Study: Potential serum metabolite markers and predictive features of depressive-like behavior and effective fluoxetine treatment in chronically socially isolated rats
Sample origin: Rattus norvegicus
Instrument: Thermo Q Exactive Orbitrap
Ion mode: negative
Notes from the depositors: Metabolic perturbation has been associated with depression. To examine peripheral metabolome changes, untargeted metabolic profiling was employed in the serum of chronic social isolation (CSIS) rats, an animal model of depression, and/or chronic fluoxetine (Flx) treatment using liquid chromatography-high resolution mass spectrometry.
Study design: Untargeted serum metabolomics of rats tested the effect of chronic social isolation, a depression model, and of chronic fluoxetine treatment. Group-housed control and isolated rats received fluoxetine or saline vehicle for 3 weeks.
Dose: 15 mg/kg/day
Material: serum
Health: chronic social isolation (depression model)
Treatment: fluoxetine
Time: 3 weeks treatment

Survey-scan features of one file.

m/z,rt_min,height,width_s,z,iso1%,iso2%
370.1351,3.92,2.0e4,16,-,-,-
226.0575,3.92,2.0e4,29,-,-,-
231.9438,3.92,1.7e4,19,-,-,-
275.1137,3.92,1.6e4,26,-,-,-
161.8857,3.92,1.6e4,13,-,-,-
145.0325,3.92,1.5e4,36,-,-,-
129.9770,3.92,1.4e4,36,-,-,-
642.3865,3.92,1.3e4,16,-,-,-
314.9907,3.92,1.3e4,13,-,-,-
141.9249,3.92,1.3e4,123,-,-,-
159.8705,3.92,1.2e4,32,-,-,-
887.5573,3.92,1.2e4,19,-,-,-
308.9075,3.92,1.2e4,13,-,-,-
164.0520,3.92,8.5e3,19,-,-,-
85.0048,3.92,8.0e3,32,-,-,-
216.0565,3.97,3.5e5,36,1,4,40
347.0846,3.97,2.4e5,13,-,-,-
202.0729,3.97,1.2e5,16,-,-,-
239.9976,3.97,1.1e5,19,-,-,-
372.1775,3.97,9.4e4,16,-,-,-
248.0774,3.97,9.1e4,13,-,-,-
245.8948,3.97,6.2e4,13,-,-,-
321.1011,3.97,6.2e4,13,-,-,-
276.0773,3.97,6.0e4,29,-,-,-
85.0299,3.97,5.7e4,20,-,-,-
240.9025,3.97,5.5e4,13,-,-,-
162.9410,3.97,5.0e4,19,-,-,-
62.0011,3.97,4.3e4,13,-,-,-
196.0457,3.97,4.3e4,26,-,-,-
637.3959,3.97,3.7e4,16,1,55,-
223.0093,3.97,3.7e4,16,-,-,-
408.1512,3.97,3.6e4,19,-,-,-
300.0899,3.97,3.5e4,13,-,-,-
360.0571,3.97,3.0e4,13,-,-,-
61.9918,3.97,2.9e4,13,-,-,-
349.1362,3.97,2.7e4,19,-,-,-
167.0239,3.97,2.5e4,19,-,-,-
306.0878,3.97,2.1e4,19,-,-,-
159.8878,3.97,2.0e4,20,-,-,-
221.0783,3.97,1.9e4,13,-,-,-
275.0575,3.97,1.9e4,52,-,-,-
116.9222,3.97,1.7e4,23,-,-,-
233.0477,3.97,1.4e4,23,-,-,-
861.5522,3.97,1.1e4,36,-,-,-
246.0668,4.03,2.4e5,29,1,9,31
241.8993,4.03,2.1e5,13,-,-,-
233.0840,4.03,1.8e5,13,-,-,-
62.9853,4.03,1.3e5,16,-,-,-
243.8993,4.03,1.3e5,16,-,-,-
286.1407,4.03,1.1e5,16,-,-,-
161.9146,4.03,7.5e4,16,-,-,-
137.0368,4.03,5.2e4,16,-,-,-
232.0877,4.03,5.0e4,13,-,-,-
263.0942,4.03,4.1e4,19,-,-,-
180.8796,4.03,4.1e4,23,-,-,-
261.0785,4.03,4.1e4,69,-,-,-
103.9212,4.03,4.1e4,13,-,-,-
195.9066,4.03,3.9e4,13,-,-,-
250.0757,4.03,3.7e4,16,-,-,-
295.0821,4.03,2.9e4,16,-,-,-
358.0777,4.03,2.5e4,19,-,-,-
291.0892,4.03,2.4e4,16,-,-,-
305.0687,4.03,1.7e4,23,-,-,-
180.0129,4.03,1.5e4,19,-,-,-
599.2415,4.03,1.2e4,26,-,-,-
323.0596,4.03,1.0e4,33,-,-,-
583.2674,4.08,1.6e5,26,1,30,-
115.9221,4.08,1.4e5,79,-,-,-
346.0779,4.08,8.8e4,19,-,-,-
306.1016,4.08,7.4e4,32,-,-,-
181.9961,4.08,6.1e4,16,-,-,-
277.0558,4.08,5.8e4,13,-,-,-
242.0343,4.08,5.6e4,13,-,-,-
419.2570,4.08,4.9e4,19,1,31,-
89.0146,4.08,4.5e4,23,-,-,-
693.3468,4.08,4.3e4,16,-,-,-
118.0061,4.08,1.7e4,153,-,-,-
291.0179,4.08,1.7e4,26,-,-,-
154.0157,4.08,1.6e4,46,-,-,-
160.9365,4.08,1.5e4,29,-,-,-
194.0829,4.08,1.3e4,69,-,-,-
89.0417,4.08,1.2e4,49,-,-,-
350.1277,4.08,9.9e3,26,-,-,-
86.0002,4.13,2.8e5,26,-,-,-
115.0221,4.13,1.1e5,46,-,-,-
225.0444,4.13,9.1e4,13,-,-,-
161.0273,4.13,3.4e4,26,-,-,-
375.0866,4.13,3.1e4,23,-,-,-
498.2516,4.13,3.0e4,26,-,-,-
114.0257,4.13,2.8e4,36,-,-,-
415.2253,4.13,2.1e4,26,-,-,-
182.9976,4.13,1.9e4,13,-,-,-
219.0573,4.13,1.7e4,32,-,-,-
121.0057,4.13,1.5e4,186,-,-,-
598.2150,4.13,1.5e4,29,-,-,-
113.9902,4.13,1.4e4,82,-,-,-
186.9152,4.13,1.0e4,16,-,-,-
127.9406,4.13,9.9e3,19,-,-,-
144.9930,4.13,8.9e3,33,-,-,-
283.0823,4.19,4.2e5,16,1,16,-
103.0411,4.19,4.0e5,32,-,-,-
92.0352,4.19,3.5e5,39,-,-,-
239.0776,4.19,6.5e4,19,-,-,-
245.0476,4.19,5.5e4,36,-,-,-
391.2255,4.19,4.1e4,26,-,-,-
241.9771,4.19,3.9e4,16,-,-,-
93.0101,4.19,3.7e4,26,-,-,-
135.0284,4.19,3.1e4,19,-,-,-
119.0407,4.19,2.8e4,30,-,-,-
170.0218,4.19,2.0e4,13,-,-,-
244.0511,4.19,1.7e4,33,-,-,-
566.2768,4.19,1.6e4,20,-,-,-
179.0569,4.19,1.5e4,96,-,-,-
235.0826,4.19,1.4e4,19,-,-,-
318.0634,4.19,1.4e4,29,-,-,-
322.0965,4.19,1.2e4,16,-,-,-
219.0878,4.19,1.1e4,23,-,-,-
84.9436,4.19,9.3e3,43,-,-,-
272.0461,4.19,9.0e3,49,-,-,-
185.0230,4.24,2.1e5,19,1,6,-
303.0721,4.24,1.3e5,23,1,13,-
148.0345,4.24,6.4e4,59,-,-,-
609.3648,4.24,5.6e4,16,1,42,-
150.9989,4.24,4.1e4,342,-,-,-
758.2886,4.24,2.8e4,19,-,-,-
172.0625,4.24,1.9e4,23,-,-,-
341.0813,4.24,1.9e4,19,-,-,-
233.1549,4.24,1.7e4,69,-,-,-
303.0533,4.24,1.6e4,26,-,-,-
124.5755,4.24,1.5e4,19,-,-,-
121.9453,4.24,1.3e4,26,-,-,-
301.1407,4.24,1.2e4,16,-,-,-
436.0787,4.24,1.2e4,16,-,-,-
858.5216,4.24,9.7e3,23,-,-,-
134.0319,4.24,8.8e3,13,-,-,-
512.2684,4.30,4.8e5,20,1,30,-
179.0358,4.30,8.7e4,33,-,-,-
135.0465,4.30,7.2e4,23,-,-,-
173.9875,4.30,5.4e4,13,-,-,-
255.0546,4.30,4.9e4,13,-,-,-
273.0423,4.30,3.8e4,36,-,-,-
138.0320,4.30,3.6e4,19,-,-,-
245.0257,4.30,3.3e4,13,-,-,-
556.2480,4.30,3.3e4,23,-,-,-
119.0326,4.30,2.6e4,13,-,-,-
100.0413,4.30,2.4e4,23,-,-,-
198.0416,4.30,1.7e4,16,-,-,-
405.2129,4.30,1.5e4,40,-,-,-
322.1330,4.30,1.5e4,13,-,-,-
371.1282,4.30,1.3e4,13,-,-,-
134.0552,4.30,1.3e4,23,-,-,-
558.2456,4.30,1.1e4,16,-,-,-
130.0239,4.30,1.1e4,20,-,-,-
217.0722,4.30,1.0e4,33,-,-,-
255.0876,4.30,9.4e3,16,-,-,-
445.1894,4.30,8.6e3,19,-,-,-
231.0878,4.30,8.4e3,49,-,-,-
142.0521,4.35,2.8e5,16,1,6,-
102.9580,4.35,1.4e4,20,-,-,-
218.9605,4.35,1.1e4,43,-,-,-
282.9361,4.35,1.0e4,36,-,-,-
353.2004,4.35,9.5e3,33,-,-,-
180.0167,4.35,9.3e3,16,-,-,-
145.0783,4.41,3.1e5,20,1,10,-
251.0861,4.41,1.2e5,20,1,13,-
155.0031,4.41,1.1e5,20,-,-,-
231.0989,4.41,1.0e5,17,-,-,-
239.9975,4.41,9.2e4,20,-,-,-
140.0114,4.41,6.9e4,13,-,-,-
218.9973,4.41,6.3e4,17,-,-,-
314.0816,4.41,6.3e4,20,-,-,-
186.0417,4.41,4.2e4,23,-,-,-
249.0629,4.41,3.0e4,13,-,-,-
304.0858,4.41,2.4e4,33,-,-,-
195.0604,4.41,1.9e4,13,-,-,-
176.9945,4.41,1.6e4,23,-,-,-
674.3215,4.41,1.3e4,23,-,-,-
343.1399,4.41,1.2e4,13,-,-,-
403.1969,4.41,1.1e4,27,-,-,-
103.0412,4.46,3.4e5,50,-,-,-
92.0352,4.46,3.2e5,30,-,-,-
86.0001,4.46,2.6e5,10,-,-,-
220.0467,4.46,1.6e5,17,1,10,-
227.9978,4.46,1.2e5,17,-,-,-
297.1190,4.46,7.4e4,13,-,-,-
335.1348,4.46,5.7e4,17,-,-,-
287.0902,4.46,4.2e4,13,-,-,-
245.1142,4.46,4.0e4,17,-,-,-
302.1147,4.46,3.7e4,13,-,-,-
733.2819,4.46,3.6e4,13,1,37,-
398.1011,4.46,3.4e4,23,-,-,-
348.1121,4.46,2.3e4,20,-,-,-
377.1455,4.46,1.6e4,33,-,-,-
400.0978,4.46,1.5e4,37,-,-,-
143.8663,4.46,1.3e4,36,-,-,-
191.0568,4.46,1.1e4,27,-,-,-
127.0413,4.46,1.1e4,66,-,-,-
176.0573,4.52,2.5e5,20,1,6,-
390.0679,4.52,2.2e5,17,1,16,-
199.0386,4.52,1.3e5,37,-,-,-
